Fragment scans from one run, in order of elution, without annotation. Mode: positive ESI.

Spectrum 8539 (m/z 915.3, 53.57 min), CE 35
667.3(5.9) 703.2(3.3) 735.3(5.4) 839.4(8.7) 883.2(100.0)

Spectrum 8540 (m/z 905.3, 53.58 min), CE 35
697.1(10.2) 698.2(15.4) 729.1(18.8) 730.2(52.5) 782.4(12.0) 783.1(10.8) 856.4(21.6) 873.2(12.3)
874.1(100.0) 888.3(17.2)

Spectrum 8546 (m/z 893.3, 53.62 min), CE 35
720.3(10.5) 738.1(20.2) 770.4(11.2) 807.2(10.4) 825.2(15.5) 839.3(22.1) 843.2(90.1) 857.2(19.4)
861.2(85.4) 875.3(100.0)

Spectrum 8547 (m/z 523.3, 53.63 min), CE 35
239.1(10.5) 257.1(100.0) 275.1(38.4) 299.4(12.1) 341.0(12.9) 425.2(12.1) 443.4(12.2) 462.3(10.3)
505.2(47.3) 514.0(13.5)

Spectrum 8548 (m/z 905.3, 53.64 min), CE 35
697.3(20.6) 698.3(34.7) 729.1(45.7) 730.1(92.3) 783.2(27.6) 856.1(36.2) 873.3(31.0) 874.2(100.0)
887.1(8.8) 888.0(46.4)

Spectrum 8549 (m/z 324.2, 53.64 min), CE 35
212.1(3.2) 268.1(100.0)

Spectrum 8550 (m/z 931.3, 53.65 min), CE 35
683.3(7.1) 719.3(6.8) 751.3(7.1) 777.2(4.0) 843.3(3.3) 855.4(10.0) 881.1(3.1) 899.2(100.0)

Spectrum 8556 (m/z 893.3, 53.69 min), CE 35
720.3(8.5) 738.3(12.2) 770.2(14.5) 807.1(9.9) 824.9(7.4) 839.2(16.1) 843.2(72.5) 857.3(15.9)
861.2(85.3) 875.1(100.0)

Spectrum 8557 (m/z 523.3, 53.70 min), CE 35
239.2(11.0) 257.2(100.0) 275.2(25.0) 435.2(8.3) 460.6(6.8) 467.1(7.8) 478.1(11.9) 487.1(6.8)
505.2(62.1) 515.2(11.0)

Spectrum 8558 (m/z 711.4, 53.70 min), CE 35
433.1(10.5) 534.2(5.0) 541.2(4.9) 552.2(6.5) 562.1(8.7) 580.2(100.0) 693.2(21.8)

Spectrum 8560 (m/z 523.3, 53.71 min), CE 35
198.9(14.6) 239.2(20.1) 240.2(17.2) 257.1(79.5) 258.1(51.2) 481.3(13.9) 493.4(16.7) 506.2(100.0)
508.0(24.2) 513.3(13.2)

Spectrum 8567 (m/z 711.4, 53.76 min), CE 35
415.0(3.5) 433.2(9.2) 534.2(4.8) 535.2(3.8) 541.2(3.7) 552.2(8.6) 562.2(10.9) 580.2(100.0)
693.2(22.3)

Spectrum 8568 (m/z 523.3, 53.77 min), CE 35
199.0(9.1) 239.2(25.3) 241.4(9.6) 257.2(100.0) 275.1(8.4) 461.0(10.2) 487.2(8.4) 505.2(62.0)
506.3(12.8) 514.5(9.3)

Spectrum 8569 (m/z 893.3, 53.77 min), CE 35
721.0(13.1) 771.2(11.9) 826.2(12.7) 839.7(11.0) 844.3(69.1) 858.0(12.2) 861.4(11.7) 862.3(97.9)
875.3(15.4) 876.2(100.0)

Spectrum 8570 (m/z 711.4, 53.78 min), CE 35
433.0(7.8) 434.1(5.5) 535.2(5.8) 552.2(10.2) 562.2(10.0) 563.2(5.7) 580.2(100.0) 581.2(58.3)
693.3(14.9) 694.3(15.1)

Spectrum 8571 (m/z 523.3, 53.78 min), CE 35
257.5(42.8) 258.2(88.6) 307.4(13.7) 315.2(20.0) 365.6(26.0) 375.3(18.9) 466.4(14.6) 480.4(18.1)
506.3(100.0) 507.0(14.1)

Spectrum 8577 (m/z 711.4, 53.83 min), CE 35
415.1(3.1) 433.1(7.4) 534.2(4.5) 541.1(4.9) 552.2(8.5) 562.2(10.5) 580.2(100.0) 675.2(3.0)
693.3(20.7)

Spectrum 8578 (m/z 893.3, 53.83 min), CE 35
771.2(15.3) 808.2(17.9) 826.2(16.1) 840.3(36.5) 843.3(32.2) 844.3(81.4) 858.0(22.4) 862.2(100.0)
875.5(41.0) 876.2(98.9)

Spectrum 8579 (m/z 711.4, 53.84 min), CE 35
433.2(11.0) 434.2(6.2) 552.2(10.8) 553.2(8.7) 562.1(12.7) 563.2(9.0) 580.2(100.0) 581.2(72.8)
693.3(15.8) 694.3(24.3)

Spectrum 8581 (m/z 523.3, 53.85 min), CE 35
258.2(100.0) 299.2(21.2) 377.0(34.4) 463.6(43.1) 475.4(22.8) 481.2(21.7) 491.9(21.2) 506.1(51.9)
508.4(47.5) 515.2(21.9)

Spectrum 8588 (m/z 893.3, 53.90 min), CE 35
739.2(16.2) 839.5(16.1) 840.3(23.4) 843.4(28.7) 844.4(65.3) 858.3(20.0) 861.3(17.2) 862.4(57.9)
875.2(24.8) 876.2(100.0)

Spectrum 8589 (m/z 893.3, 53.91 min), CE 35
724.1(13.2) 740.1(19.5) 826.9(13.8) 827.6(16.2) 841.3(13.9) 845.4(76.6) 859.2(34.8) 863.1(98.7)
876.5(11.4) 877.2(100.0)

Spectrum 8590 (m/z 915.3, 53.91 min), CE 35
667.2(5.9) 703.3(4.5) 735.4(6.6) 761.1(3.3) 839.4(8.8) 883.3(100.0)

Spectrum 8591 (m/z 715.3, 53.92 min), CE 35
627.1(4.4) 663.9(3.2) 671.2(100.0) 689.0(3.2) 697.2(82.1)

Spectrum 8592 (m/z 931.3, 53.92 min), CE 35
651.3(4.1) 665.3(3.4) 683.1(4.0) 719.2(3.5) 751.1(4.6) 777.1(7.8) 855.3(10.0) 871.3(4.6)
899.2(100.0)

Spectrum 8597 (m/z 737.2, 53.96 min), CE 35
207.1(69.0) 351.2(31.6) 355.2(22.1) 369.1(100.0) 385.2(21.8) 403.1(20.7) 420.9(38.9) 547.1(23.4)
565.1(51.6) 718.3(20.3)

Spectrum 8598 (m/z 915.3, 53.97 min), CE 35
735.4(5.4) 839.4(6.3) 883.2(100.0)

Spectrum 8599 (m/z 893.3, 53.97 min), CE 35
724.2(12.6) 809.3(19.0) 819.1(12.0) 827.0(31.6) 841.3(35.0) 845.1(64.6) 859.3(18.9) 863.4(100.0)
876.1(13.4) 877.2(77.4)

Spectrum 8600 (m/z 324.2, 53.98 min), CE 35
268.1(100.0)

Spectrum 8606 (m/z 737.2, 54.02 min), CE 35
207.0(78.2) 351.0(49.4) 355.0(17.7) 368.6(28.2) 369.2(100.0) 385.1(33.9) 403.1(19.0) 421.1(23.4)
565.2(34.8) 575.1(36.4)

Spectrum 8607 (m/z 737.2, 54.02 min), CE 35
207.0(93.8) 351.1(54.8) 368.2(18.8) 369.1(100.0) 369.9(34.0) 385.0(21.2) 575.0(30.0) 576.1(31.7)
583.7(22.8) 719.1(19.0)

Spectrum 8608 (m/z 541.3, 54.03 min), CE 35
275.2(11.7) 293.3(100.0) 305.5(7.9) 387.3(9.8) 441.1(6.8) 452.4(7.5) 455.2(11.1) 494.0(12.0)
522.8(18.4) 523.5(12.4)

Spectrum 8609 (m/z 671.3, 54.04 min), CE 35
504.3(4.8) 506.3(8.0) 548.2(14.6) 549.3(5.1) 550.2(100.0) 585.2(5.4) 627.1(9.2)

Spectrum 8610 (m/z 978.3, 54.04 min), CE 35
498.8(16.9) 752.3(33.6) 765.8(22.6) 846.7(21.1) 859.0(41.9) 888.3(41.6) 949.4(32.0) 960.5(100.0)

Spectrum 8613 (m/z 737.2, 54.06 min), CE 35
207.0(66.2) 351.2(31.9) 369.1(100.0) 385.2(29.7) 403.0(15.1) 421.0(24.1) 547.1(17.2) 565.2(35.1)
575.1(25.8) 583.2(16.9)

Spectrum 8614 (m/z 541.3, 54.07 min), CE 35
207.1(3.7) 275.3(18.8) 293.2(100.0) 340.9(3.7) 413.4(4.0) 455.4(8.6) 479.4(3.6) 497.2(5.3)
505.4(5.3) 523.1(29.1)

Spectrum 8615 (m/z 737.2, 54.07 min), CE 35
207.1(80.9) 207.9(14.2) 351.2(28.1) 369.0(100.0) 370.2(26.4) 385.0(30.4) 403.2(18.0) 565.1(24.3)
575.1(27.2) 576.1(15.1)

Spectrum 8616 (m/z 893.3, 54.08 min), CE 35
738.3(14.0) 752.3(29.9) 770.3(17.1) 825.4(15.9) 839.2(20.4) 843.2(85.4) 857.2(28.6) 861.3(92.8)
874.8(44.8) 875.4(100.0)

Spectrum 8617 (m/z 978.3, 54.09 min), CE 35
637.0(26.2) 751.5(52.9) 784.0(17.2) 801.5(78.1) 855.4(100.0) 880.3(20.8) 959.4(37.2) 977.9(29.8)

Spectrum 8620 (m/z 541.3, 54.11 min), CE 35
219.3(3.5) 229.2(3.3) 257.3(7.6) 275.2(24.1) 293.1(100.0) 455.4(6.5) 487.4(4.3) 497.3(5.1)
523.3(24.8)

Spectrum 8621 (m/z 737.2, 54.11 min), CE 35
207.0(66.5) 207.9(14.3) 351.1(29.5) 369.0(100.0) 370.1(26.9) 385.0(23.1) 403.0(13.6) 421.0(14.1)
565.1(14.1) 574.9(20.3)

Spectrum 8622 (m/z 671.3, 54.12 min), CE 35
504.3(4.4) 506.3(7.5) 548.2(15.6) 550.2(100.0) 585.3(3.5) 627.2(9.2)

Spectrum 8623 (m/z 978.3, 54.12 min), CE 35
308.9(23.6) 754.1(63.3) 865.6(36.4) 881.3(39.9) 902.9(33.3) 909.1(81.9) 909.7(27.8) 917.6(86.1)
933.7(42.0) 960.1(100.0)

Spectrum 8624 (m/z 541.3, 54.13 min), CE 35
275.3(17.7) 276.2(33.4) 293.2(76.9) 294.2(100.0) 462.3(9.9) 488.3(19.8) 505.9(14.6) 506.6(9.8)
523.1(13.5) 524.1(68.1)

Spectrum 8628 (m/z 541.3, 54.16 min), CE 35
275.4(18.3) 276.2(22.4) 293.1(100.0) 294.2(79.2) 455.3(10.2) 479.4(11.2) 505.7(18.3) 506.3(10.2)
523.5(59.1) 524.2(41.9)

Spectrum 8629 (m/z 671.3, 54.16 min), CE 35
506.2(7.6) 548.2(14.1) 550.2(100.0) 585.2(4.6) 627.2(10.5)

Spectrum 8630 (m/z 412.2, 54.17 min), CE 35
118.9(3.2) 278.1(3.7) 281.0(100.0) 365.9(7.2) 393.3(5.0) 394.2(19.5)

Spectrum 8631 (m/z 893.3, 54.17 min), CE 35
699.3(13.9) 720.2(11.2) 731.3(42.7) 825.1(12.5) 839.3(17.0) 843.1(55.8) 857.3(12.9) 861.2(55.0)
874.6(17.0) 875.3(100.0)

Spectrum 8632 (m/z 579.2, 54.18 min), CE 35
410.8(3.5) 475.3(3.1) 517.4(4.0) 535.2(100.0) 537.7(3.1) 560.3(5.9) 561.3(36.9) 570.0(3.7)

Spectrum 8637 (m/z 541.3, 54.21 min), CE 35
276.2(14.7) 293.2(100.0) 294.2(47.1) 455.4(5.4) 487.8(4.6) 505.5(6.1) 506.1(15.7) 522.6(5.0)
523.4(36.1) 524.2(43.0)

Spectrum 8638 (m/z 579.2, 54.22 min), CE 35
493.3(7.5) 504.7(4.0) 535.2(100.0) 560.6(7.9) 561.4(38.3)

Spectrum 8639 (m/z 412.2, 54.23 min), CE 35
119.0(3.0) 146.9(3.8) 278.1(5.2) 280.9(100.0) 366.0(5.0) 393.4(7.0) 394.1(21.2)

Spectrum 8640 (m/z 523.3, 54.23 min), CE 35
201.1(17.1) 257.2(43.2) 275.1(100.0) 287.3(14.8) 327.4(20.0) 406.3(19.2) 460.9(16.1) 479.3(23.0)
487.2(27.8) 505.5(21.9)

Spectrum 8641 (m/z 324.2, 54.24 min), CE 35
268.1(100.0)

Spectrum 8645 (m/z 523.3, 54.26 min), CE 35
215.1(16.0) 257.3(13.7) 275.2(100.0) 327.0(14.6) 383.1(14.5) 461.1(24.3) 474.7(12.6) 479.1(20.2)
487.2(11.8) 505.2(70.8)

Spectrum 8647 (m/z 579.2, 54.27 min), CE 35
481.4(3.9) 532.4(3.6) 535.2(100.0) 546.5(3.5) 561.3(34.7) 562.6(3.7) 570.3(5.0)

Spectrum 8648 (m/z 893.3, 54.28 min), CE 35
595.0(22.0) 683.1(11.6) 686.7(19.1) 731.1(84.5) 738.3(30.6) 771.5(14.9) 843.1(86.7) 861.3(83.6)
874.5(25.5) 875.3(100.0)

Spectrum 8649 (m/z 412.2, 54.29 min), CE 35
137.0(3.4) 278.1(4.1) 280.9(100.0) 366.0(10.6) 393.4(12.4) 394.1(22.3)

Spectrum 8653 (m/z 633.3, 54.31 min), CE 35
460.2(6.6) 478.1(3.3) 510.2(100.0) 601.3(85.2) 615.2(3.4)

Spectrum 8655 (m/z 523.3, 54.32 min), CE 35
257.2(95.4) 275.2(100.0) 345.0(41.1) 375.1(41.7) 419.3(26.6) 461.2(35.6) 487.2(75.5) 503.2(28.2)
505.3(90.1) 515.0(34.2)

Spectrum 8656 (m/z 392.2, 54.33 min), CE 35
122.9(7.0) 149.0(19.8) 149.9(5.6) 167.0(4.5) 225.9(6.5) 278.9(3.5) 279.8(3.5) 356.2(10.7)
374.1(100.0)

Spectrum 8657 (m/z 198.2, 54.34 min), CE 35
68.9(47.2) 80.9(46.9) 82.9(100.0) 92.9(36.9) 94.9(38.6) 96.9(84.1) 107.0(44.2) 110.9(32.1)
121.0(47.5) 180.1(44.7)

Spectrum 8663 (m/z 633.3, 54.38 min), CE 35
460.2(7.6) 478.2(6.0) 510.2(97.8) 601.2(100.0) 615.1(3.1)

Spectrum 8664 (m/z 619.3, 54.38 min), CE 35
315.2(34.5) 317.1(11.4) 345.3(15.1) 371.2(8.6) 468.2(100.0) 470.2(79.2) 494.2(18.6) 496.1(39.0)
575.3(6.0) 601.3(31.8)

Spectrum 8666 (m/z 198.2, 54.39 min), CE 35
68.9(68.8) 80.9(55.6) 82.9(100.0) 94.9(56.2) 97.0(95.6) 106.9(71.5) 114.0(43.5) 121.0(56.0)
128.0(43.1) 180.0(55.8)

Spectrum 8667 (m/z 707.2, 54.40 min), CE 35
207.0(100.0) 339.1(17.4) 351.1(12.8) 369.2(38.3) 544.6(15.1) 545.2(12.1) 583.3(16.4) 634.2(10.1)
688.3(14.8) 689.4(11.4)

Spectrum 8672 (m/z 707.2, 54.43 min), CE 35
207.0(100.0) 339.2(17.7) 351.2(24.2) 355.1(24.2) 368.3(14.7) 369.2(49.9) 545.2(10.2) 653.2(8.2)
688.3(14.2) 689.2(13.4)

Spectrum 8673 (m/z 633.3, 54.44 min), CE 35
460.3(8.7) 478.2(3.4) 510.3(88.4) 601.2(100.0) 615.2(8.7)

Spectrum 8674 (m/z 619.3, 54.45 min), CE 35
303.1(7.0) 315.3(32.5) 316.8(8.7) 317.4(6.2) 345.3(12.2) 468.1(97.5) 470.1(100.0) 494.2(36.0)
496.2(69.8) 601.3(38.6)

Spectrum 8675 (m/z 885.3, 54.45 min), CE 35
293.0(18.2) 325.0(25.9) 337.2(38.6) 354.8(19.4) 369.0(100.0) 487.0(31.9) 517.1(70.0) 841.3(16.0)
860.9(28.4) 866.5(14.0)

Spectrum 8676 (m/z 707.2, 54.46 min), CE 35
207.1(100.0) 208.1(40.9) 351.1(14.8) 352.2(15.2) 369.0(32.8) 369.9(23.3) 563.4(16.6) 671.4(18.9)
689.3(18.5) 691.5(50.0)

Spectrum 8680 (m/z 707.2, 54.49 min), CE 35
207.0(100.0) 339.0(8.1) 351.2(13.5) 355.1(18.0) 369.0(49.9) 527.0(6.2) 545.1(20.4) 671.0(7.8)
688.3(8.4) 689.3(6.9)

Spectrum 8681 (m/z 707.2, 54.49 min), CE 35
207.1(100.0) 208.1(17.2) 352.1(13.1) 355.0(17.5) 369.1(29.2) 370.1(23.3) 545.2(20.7) 672.1(16.2)
689.1(16.8) 690.1(23.4)

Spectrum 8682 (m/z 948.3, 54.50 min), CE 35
316.4(80.3) 600.4(32.9) 637.6(100.0) 809.7(62.4) 875.2(35.5) 884.9(26.6) 901.9(41.7) 916.3(90.3)
920.8(80.6) 930.4(69.6)

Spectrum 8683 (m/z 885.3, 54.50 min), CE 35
307.1(14.2) 325.1(38.7) 337.0(15.2) 369.1(100.0) 433.0(13.0) 486.9(67.7) 499.3(20.1) 517.2(93.7)
821.1(14.8) 849.3(28.8)

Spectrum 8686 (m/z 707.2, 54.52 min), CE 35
207.0(100.0) 208.1(41.3) 351.1(13.2) 352.2(14.1) 356.1(13.4) 368.9(49.7) 370.0(30.5) 545.2(17.8)
546.1(13.1) 690.2(15.8)

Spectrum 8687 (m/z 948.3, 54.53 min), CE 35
381.2(46.3) 407.3(40.6) 511.2(75.3) 588.6(61.0) 710.2(71.4) 796.2(100.0) 858.1(52.7) 887.7(59.5)
891.1(37.5) 912.1(68.0)

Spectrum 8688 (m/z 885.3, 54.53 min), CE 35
324.9(27.2) 369.1(59.3) 487.1(88.3) 499.1(28.4) 517.3(100.0) 771.0(28.1) 799.2(26.7) 849.1(29.6)
853.1(41.6) 857.7(28.0)

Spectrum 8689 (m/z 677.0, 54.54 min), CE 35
455.0(38.2) 524.3(30.0) 540.5(27.1) 542.4(28.0) 586.5(100.0) 614.6(25.7) 641.1(29.4) 657.5(30.0)
658.2(82.7) 659.4(48.2)

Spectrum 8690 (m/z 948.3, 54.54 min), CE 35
558.0(25.5) 731.6(100.0) 793.4(22.4) 804.2(19.4) 872.0(19.4) 902.2(36.2) 913.3(26.0) 920.5(42.7)
921.9(51.1) 930.7(69.3)

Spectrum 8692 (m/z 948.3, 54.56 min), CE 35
450.5(71.1) 509.6(66.5) 614.6(36.3) 785.2(61.3) 844.3(40.5) 890.5(37.3) 902.7(100.0) 904.3(42.2)
915.3(48.8) 929.8(39.0)

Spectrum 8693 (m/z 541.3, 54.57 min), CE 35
293.2(100.0) 430.7(20.2) 455.3(24.9) 483.2(17.6) 495.3(23.2) 505.3(21.7) 509.3(42.2) 523.1(26.6)
527.2(21.6) 532.9(34.0)

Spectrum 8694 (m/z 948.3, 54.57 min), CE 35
517.4(64.8) 673.2(49.2) 708.6(77.2) 739.5(80.4) 802.2(67.7) 828.4(70.8) 859.4(83.6) 904.4(100.0)
917.0(46.0)

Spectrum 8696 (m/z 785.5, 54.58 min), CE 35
441.3(27.8) 528.9(29.8) 582.7(26.3) 600.7(56.1) 605.0(100.0) 694.3(29.5) 746.7(31.2) 748.9(47.0)
767.2(78.8) 785.3(30.0)

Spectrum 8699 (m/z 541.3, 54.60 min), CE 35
207.0(25.0) 293.2(70.1) 355.1(15.9) 453.4(22.5) 495.1(28.0) 497.4(17.1) 505.2(25.7) 523.3(100.0)
524.2(17.3) 532.0(28.5)

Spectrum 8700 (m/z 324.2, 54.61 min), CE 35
212.1(3.1) 268.2(100.0)

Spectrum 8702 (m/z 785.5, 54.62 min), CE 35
605.1(100.0) 615.2(18.6) 639.2(37.0) 663.6(19.2) 695.3(39.3) 696.3(39.1) 731.0(21.8) 741.0(18.0)
749.4(17.6) 766.9(78.6)

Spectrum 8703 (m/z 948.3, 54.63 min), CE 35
356.4(48.4) 491.0(27.1) 801.1(64.5) 904.7(58.2) 905.6(61.7) 913.3(25.6) 917.1(19.0) 931.6(100.0)

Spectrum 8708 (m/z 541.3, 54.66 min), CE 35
275.2(16.6) 276.1(32.4) 293.2(31.0) 294.3(30.2) 375.2(7.4) 488.2(6.3) 505.8(17.5) 523.4(17.4)
524.1(100.0) 535.7(6.5)

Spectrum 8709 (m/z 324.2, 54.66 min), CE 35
212.0(3.1) 268.1(100.0)

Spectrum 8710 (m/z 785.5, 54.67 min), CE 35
605.4(68.4) 637.5(29.1) 668.4(40.5) 678.5(21.7) 696.3(100.0) 697.0(32.8) 748.7(23.1) 753.3(47.9)
755.3(46.8) 767.2(98.8)

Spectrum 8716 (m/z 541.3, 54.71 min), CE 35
275.2(15.4) 276.1(34.2) 293.1(34.0) 294.2(46.5) 462.2(8.3) 488.3(19.1) 495.8(5.7) 505.9(21.6)
523.4(27.6) 524.2(100.0)

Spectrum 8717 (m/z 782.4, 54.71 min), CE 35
528.1(10.2) 580.4(18.9) 647.2(7.2) 675.3(13.8) 693.3(100.0)

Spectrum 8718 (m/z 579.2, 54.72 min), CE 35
493.1(4.2) 517.2(5.5) 521.2(3.5) 535.2(100.0) 560.9(15.7) 561.5(7.2)

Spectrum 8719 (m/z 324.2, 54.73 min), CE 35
212.1(3.4) 268.2(100.0)

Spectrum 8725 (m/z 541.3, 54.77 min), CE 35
275.1(18.5) 276.2(29.5) 293.1(39.0) 294.2(47.7) 456.3(5.6) 462.2(13.4) 488.1(19.0) 506.1(25.8)
523.2(17.5) 524.1(100.0)

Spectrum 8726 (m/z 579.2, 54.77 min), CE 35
331.1(5.7) 476.9(3.0) 493.3(8.7) 535.2(100.0) 543.3(3.5) 561.1(16.0)

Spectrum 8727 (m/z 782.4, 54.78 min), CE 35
528.2(9.9) 580.3(21.1) 647.4(3.1) 665.4(6.8) 675.2(15.5) 693.2(100.0)

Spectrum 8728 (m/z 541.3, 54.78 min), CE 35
275.1(20.7) 276.5(11.0) 277.3(10.1) 293.2(16.2) 294.2(7.8) 295.2(20.7) 489.3(12.8) 507.2(12.9)
524.0(9.1) 525.1(100.0)

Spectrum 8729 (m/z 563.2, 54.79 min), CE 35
315.2(3.3) 477.3(3.7) 501.3(17.8) 519.3(100.0) 545.2(46.1)

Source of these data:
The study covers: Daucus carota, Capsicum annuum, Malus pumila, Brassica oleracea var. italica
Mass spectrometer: LTQ-FT (Thermo Fisher Scientific)
Sample: tissue: shoot; isolate: KDRI2022_SE62_KP005; organism: Brassica rapa var. pekinensis
Project: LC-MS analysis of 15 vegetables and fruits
